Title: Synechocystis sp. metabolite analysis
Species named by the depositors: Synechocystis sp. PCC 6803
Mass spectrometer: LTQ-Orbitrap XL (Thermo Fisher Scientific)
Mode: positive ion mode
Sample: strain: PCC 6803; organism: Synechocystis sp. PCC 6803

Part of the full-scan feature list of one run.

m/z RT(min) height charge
270.920 33.07 1.1e5 -
429.686 33.12 7.9e4 -
235.176 33.12 7.1e4 -
163.491 33.12 4.8e4 -
319.396 33.12 4.3e4 -
271.916 33.17 2.3e5 -
177.965 33.17 1.9e5 -
251.950 33.17 1.1e5 -
263.458 33.17 9.5e4 -
316.914 33.17 8.2e4 -
154.013 33.17 7.1e4 -
326.057 33.17 6.4e4 -
307.923 33.17 6.2e4 -
177.958 33.17 6.1e4 -
596.581 33.17 5.8e4 3
185.479 33.17 5.3e4 -
294.924 33.17 3.4e4 -
288.919 33.22 2.2e5 -
296.971 33.22 2.0e5 -
186.971 33.22 1.5e5 -
256.146 33.22 1.4e5 2
385.902 33.22 1.3e5 -
242.944 33.22 1.1e5 -
233.967 33.22 9.4e4 -
208.039 33.22 7.9e4 -
203.462 33.22 7.9e4 -
327.179 33.22 7.3e4 2
320.923 33.22 5.8e4 -
167.006 33.22 5.7e4 -
820.152 33.22 5.6e4 2
1185.649 33.22 5.3e4 1
218.984 33.22 4.3e4 -
264.949 33.22 4.3e4 -
207.484 33.22 4.1e4 -
372.902 33.22 3.3e4 -
211.478 33.27 2.2e5 -
581.245 33.27 1.5e5 3
154.486 33.27 1.4e5 -
199.970 33.27 1.3e5 -
554.591 33.27 7.0e4 3
276.457 33.27 6.2e4 -
624.565 33.27 5.8e4 3
223.963 33.27 5.5e4 -
416.195 33.27 5.3e4 -
635.304 33.27 4.9e4 2
247.085 33.27 4.5e4 -
231.971 33.27 4.4e4 -
430.187 33.27 4.0e4 -
415.949 33.31 2.5e5 -
424.684 33.31 9.5e4 2
424.935 33.31 8.3e4 -
168.010 33.31 8.1e4 -
260.924 33.31 5.7e4 -
167.020 33.31 5.0e4 -
1001.303 33.31 4.6e4 2
435.145 33.31 4.4e4 -
312.943 33.31 3.9e4 -
167.007 33.36 5.7e4 -
259.937 33.36 5.3e4 -
359.903 33.41 2.1e5 -
167.010 33.41 1.6e5 -
572.913 33.41 7.6e4 -
229.945 33.41 6.2e4 -
318.876 33.41 6.1e4 -
167.019 33.41 6.1e4 -
622.305 33.41 4.3e4 -
739.239 33.41 3.7e4 -
489.861 33.41 3.3e4 -
273.955 33.50 1.3e5 -
235.000 33.50 5.2e4 -
829.388 33.55 2.5e5 2
282.905 33.55 1.9e5 -
220.934 33.55 1.1e5 -
232.170 33.55 7.9e4 -
416.201 33.55 5.1e4 -
350.892 33.55 5.0e4 -
323.931 33.55 3.4e4 -
609.262 33.55 3.3e4 -
429.937 33.60 8.1e4 -
572.579 33.60 7.8e4 -
852.391 33.60 5.9e4 -
207.159 33.60 4.8e4 -
573.247 33.60 3.8e4 -
183.988 33.60 3.4e4 -
920.492 33.60 3.4e4 -
830.391 33.69 9.1e4 -
167.021 33.69 3.9e4 -
852.893 33.74 3.8e4 2
820.403 33.84 4.5e4 -
181.988 33.95 4.0e4 -
303.467 34.00 4.6e4 -
235.185 34.05 5.9e4 -
810.378 34.05 4.6e4 -
252.217 34.32 6.6e4 -
1118.723 34.37 2.6e5 1
1146.754 34.37 2.5e5 -
294.264 34.37 9.6e4 1
240.180 34.37 7.4e4 -
1148.761 34.37 6.4e4 -
286.015 34.37 3.3e4 -
187.126 34.63 2.0e5 -
419.441 34.63 6.4e4 2
559.587 34.63 3.6e4 -
235.174 34.68 6.0e4 -
613.159 34.79 3.5e4 -
558.919 34.84 1.5e5 -
199.180 34.84 1.1e5 -
158.096 34.84 5.7e4 -
172.977 34.84 5.0e4 -
204.967 34.89 2.0e5 -
176.972 34.89 1.3e5 -
200.996 34.89 9.8e4 -
173.078 34.89 8.3e4 -
150.014 34.89 7.3e4 -
526.954 34.89 6.3e4 -
209.946 34.89 6.1e4 -
187.960 34.89 4.1e4 -
555.601 34.89 3.9e4 -
163.046 34.89 3.7e4 -
304.891 34.89 3.6e4 -
245.993 34.89 3.3e4 -
217.998 34.94 7.9e4 -
558.249 34.94 7.1e4 -
184.961 34.94 5.5e4 -
207.985 34.94 5.3e4 -
158.964 34.94 4.7e4 -
178.009 34.94 3.9e4 -
191.041 34.94 3.8e4 -
161.469 34.94 3.3e4 -
368.127 35.08 2.2e5 -
984.970 35.08 2.2e5 2
810.440 35.08 2.0e5 -
1116.056 35.08 1.9e5 -
415.950 35.08 1.7e5 -
151.035 35.08 1.6e5 -
816.158 35.08 1.6e5 2
816.408 35.08 1.5e5 1
571.328 35.08 1.5e5 -
874.946 35.08 1.5e5 -
615.404 35.08 1.4e5 -
1363.265 35.08 1.4e5 -
1118.115 35.08 1.2e5 -
1448.450 35.08 1.1e5 -
838.925 35.08 1.0e5 1
1225.579 35.08 9.0e4 2
151.252 35.08 8.3e4 -
920.158 35.08 8.1e4 3
626.279 35.08 7.8e4 -
1216.121 35.08 7.7e4 -
1452.812 35.08 7.6e4 -
810.489 35.08 7.0e4 2
1448.785 35.08 6.9e4 -
844.904 35.08 6.8e4 2
669.966 35.08 6.6e4 -
813.420 35.08 6.4e4 -
608.274 35.08 6.4e4 -
378.024 35.08 6.4e4 -
816.909 35.08 6.1e4 -
236.178 35.08 6.1e4 -
831.335 35.08 6.0e4 -
1215.370 35.08 5.9e4 2
151.308 35.08 5.7e4 -
1185.648 35.08 5.1e4 1
151.196 35.08 4.9e4 -
469.354 35.08 4.8e4 -
411.996 35.08 4.3e4 -
586.253 35.08 4.3e4 -
811.031 35.08 4.2e4 -
810.830 35.08 4.2e4 -
1419.191 35.08 3.9e4 -
1133.543 35.08 3.7e4 -
803.404 35.08 3.5e4 -
1095.826 35.08 3.5e4 -
820.403 35.12 2.4e5 -
411.954 35.12 1.2e5 -
541.948 35.12 1.2e5 -
810.389 35.12 1.2e5 1
819.901 35.12 1.1e5 1
1088.213 35.12 1.0e5 -
890.939 35.12 9.6e4 -
1283.310 35.12 8.6e4 -
1118.616 35.12 8.1e4 -
612.208 35.12 7.0e4 -
878.875 35.12 6.3e4 -
815.907 35.12 6.2e4 -
376.026 35.12 6.2e4 -
839.388 35.12 5.9e4 2
610.212 35.12 5.8e4 -
554.591 35.12 5.7e4 -
612.819 35.12 5.7e4 2
810.332 35.12 5.4e4 2
742.698 35.12 4.9e4 -
878.441 35.12 4.4e4 2
1004.945 35.12 4.3e4 -
939.373 35.12 4.2e4 2
1100.203 35.12 4.2e4 3
1196.587 35.12 4.2e4 3
886.887 35.12 4.1e4 -
595.265 35.12 4.0e4 -
1164.541 35.12 4.0e4 -
1112.875 35.12 3.9e4 -
605.318 35.12 3.8e4 -
1125.856 35.12 3.3e4 -
820.152 35.16 2.1e5 -
1087.879 35.16 1.3e5 -
810.378 35.16 1.3e5 2
609.305 35.16 9.0e4 1
235.186 35.16 8.6e4 -
376.050 35.16 7.7e4 -
609.256 35.16 7.7e4 1
810.467 35.16 6.3e4 1
811.379 35.16 6.2e4 2
1447.114 35.16 5.8e4 3
811.454 35.16 5.5e4 -
852.390 35.16 5.4e4 -
811.018 35.16 4.1e4 -
1449.118 35.16 3.7e4 -
1092.545 35.16 3.5e4 3
235.175 35.19 7.0e4 -
881.382 35.26 4.8e4 -
1103.545 35.26 4.2e4 -
753.066 35.26 4.1e4 -
309.984 35.26 3.5e4 -
878.374 35.34 9.1e4 -
1164.039 35.34 4.9e4 -
1114.211 35.34 4.1e4 -
931.384 35.34 3.8e4 -
984.312 35.38 3.6e4 -
669.631 35.41 4.8e4 -
811.942 35.41 3.8e4 -
985.973 35.49 1.4e5 -
847.377 35.49 1.3e5 1
870.891 35.49 8.8e4 -
1113.208 35.49 8.3e4 3
811.458 35.49 7.0e4 -
554.599 35.49 6.0e4 -
810.343 35.49 5.7e4 2
810.474 35.49 5.5e4 2
743.033 35.49 5.0e4 -
889.364 35.49 4.6e4 -
609.241 35.49 3.9e4 -
986.308 35.49 3.8e4 1
585.917 35.49 3.4e4 -
1093.208 35.49 3.4e4 -
875.948 35.49 3.3e4 -
958.391 35.52 1.9e5 1
587.303 35.52 1.8e5 -
810.942 35.52 1.6e5 1
810.381 35.52 1.4e5 -
1087.681 35.52 1.4e5 1
1912.106 35.52 1.2e5 2
491.335 35.52 1.2e5 1
1911.605 35.52 1.1e5 1
609.298 35.52 1.1e5 -
839.427 35.52 1.0e5 -
1082.222 35.52 1.0e5 -
1620.492 35.52 9.3e4 -
810.357 35.52 9.2e4 2
1283.644 35.52 8.9e4 -
1120.670 35.52 8.6e4 2
609.262 35.52 8.3e4 1
1116.557 35.52 8.3e4 -
1120.729 35.52 8.2e4 -
1087.544 35.52 8.0e4 1
1004.445 35.52 7.2e4 -
1284.312 35.52 7.0e4 -
845.404 35.52 6.9e4 -
412.204 35.52 6.9e4 -
811.443 35.52 6.7e4 -
608.274 35.52 6.4e4 -
810.487 35.52 6.4e4 2
376.027 35.52 6.3e4 -
1363.766 35.52 6.2e4 -
1282.975 35.52 6.2e4 -
840.387 35.52 5.8e4 -
609.314 35.52 5.6e4 -
309.988 35.52 4.6e4 -
416.201 35.52 4.4e4 -
409.999 35.52 4.3e4 -
616.407 35.52 4.1e4 -
310.004 35.52 4.0e4 -
893.944 35.52 4.0e4 -
1123.737 35.52 3.9e4 -
1120.201 35.52 3.8e4 3
879.377 35.52 3.8e4 -
670.299 35.52 3.7e4 -
1105.527 35.52 3.6e4 3
1335.870 35.52 3.4e4 -
309.988 35.79 5.8e4 -
378.024 35.79 4.0e4 -
1099.868 35.79 3.7e4 -
810.464 35.86 6.2e4 2
609.242 35.89 4.0e4 -
609.263 35.96 8.7e4 -
1123.719 35.96 7.1e4 -
310.005 35.96 6.3e4 -
378.047 35.96 4.5e4 -
350.124 35.96 4.0e4 -
1124.635 35.96 3.5e4 -
378.025 36.03 3.7e4 -
545.944 36.07 6.7e4 -
235.175 36.07 6.3e4 -
810.347 36.07 5.8e4 1
810.881 36.12 1.3e5 -
810.469 36.12 6.9e4 -
1123.627 36.12 5.7e4 -
609.314 36.12 4.9e4 -
810.495 36.12 4.2e4 -
307.987 36.12 3.3e4 -
847.878 36.17 1.4e5 -
870.389 36.17 1.2e5 -
1120.868 36.17 5.8e4 -
1448.785 36.17 5.1e4 -
308.009 36.17 4.6e4 -
815.907 36.21 6.0e4 -
554.926 36.21 4.5e4 -
810.313 36.21 4.0e4 2
810.528 36.21 3.6e4 2
816.158 36.24 1.2e5 -
1113.877 36.24 5.6e4 -
583.299 36.24 4.8e4 3
549.603 36.24 4.3e4 -
312.004 36.24 3.8e4 -
610.304 36.24 3.6e4 -
541.949 36.28 1.4e5 -
564.291 36.28 5.2e4 3
1121.202 36.28 5.0e4 -
811.013 36.28 3.7e4 -
609.325 36.28 3.7e4 -
586.298 36.28 3.6e4 -
1227.083 36.28 3.5e4 -
811.447 36.32 6.1e4 -
871.392 36.32 5.2e4 -
608.274 36.32 5.1e4 -
546.278 36.32 3.8e4 -
810.341 36.36 4.8e4 -
758.395 36.36 3.9e4 -
810.991 36.39 4.1e4 2
817.160 36.39 4.0e4 -
1088.881 36.39 3.5e4 -
1105.194 36.39 3.3e4 -
310.006 36.46 7.7e4 -
308.007 36.50 8.1e4 -
540.626 36.50 3.4e4 3
810.357 36.57 4.6e4 -
491.591 36.69 4.5e4 -
931.385 36.69 3.7e4 -
810.885 36.80 1.3e5 2
609.302 36.80 1.1e5 -
609.259 36.80 1.0e5 -
310.005 36.80 8.7e4 -
308.010 36.80 8.2e4 -
309.990 36.80 7.1e4 -
309.988 36.80 6.2e4 -
1123.737 36.80 5.9e4 1
1123.635 36.80 5.4e4 1
312.004 36.80 5.2e4 -
1123.607 36.80 4.4e4 1
810.992 36.80 3.6e4 -
1099.869 36.80 3.6e4 -
1204.247 36.80 3.5e4 -
886.886 36.80 3.4e4 -
548.612 36.91 4.5e4 -
554.598 36.95 5.4e4 -
491.256 36.95 4.4e4 -
1204.581 36.98 4.0e4 -
312.003 37.13 3.8e4 -
415.949 37.17 1.3e5 -
535.939 37.17 7.7e4 -
1621.494 37.17 6.9e4 -
742.698 37.17 6.3e4 -
1120.869 37.17 5.3e4 -
817.422 37.17 4.9e4 -
545.944 37.17 4.4e4 -
996.957 37.17 3.9e4 -
931.385 37.17 3.5e4 -
1186.653 37.17 3.4e4 -
605.318 37.17 3.3e4 2
810.370 37.21 9.7e4 2
1911.604 37.21 4.1e4 -
309.989 37.25 7.4e4 -
307.992 37.25 7.2e4 -
1620.156 37.25 6.3e4 -
1123.619 37.25 4.6e4 -
1290.637 37.29 3.3e4 -
810.941 37.36 1.3e5 1
609.304 37.36 7.2e4 -
810.982 37.40 3.8e4 -
1088.547 37.43 6.6e4 -
627.348 37.43 5.3e4 -
932.885 37.43 4.9e4 -
1449.119 37.43 4.5e4 -
1893.101 37.43 4.1e4 -
239.974 37.43 4.0e4 -
1124.636 37.43 3.4e4 -
1621.159 37.47 7.2e4 -
309.991 37.47 4.9e4 -
312.003 37.47 4.8e4 -
1226.081 37.47 4.0e4 -
810.440 37.51 1.8e5 -
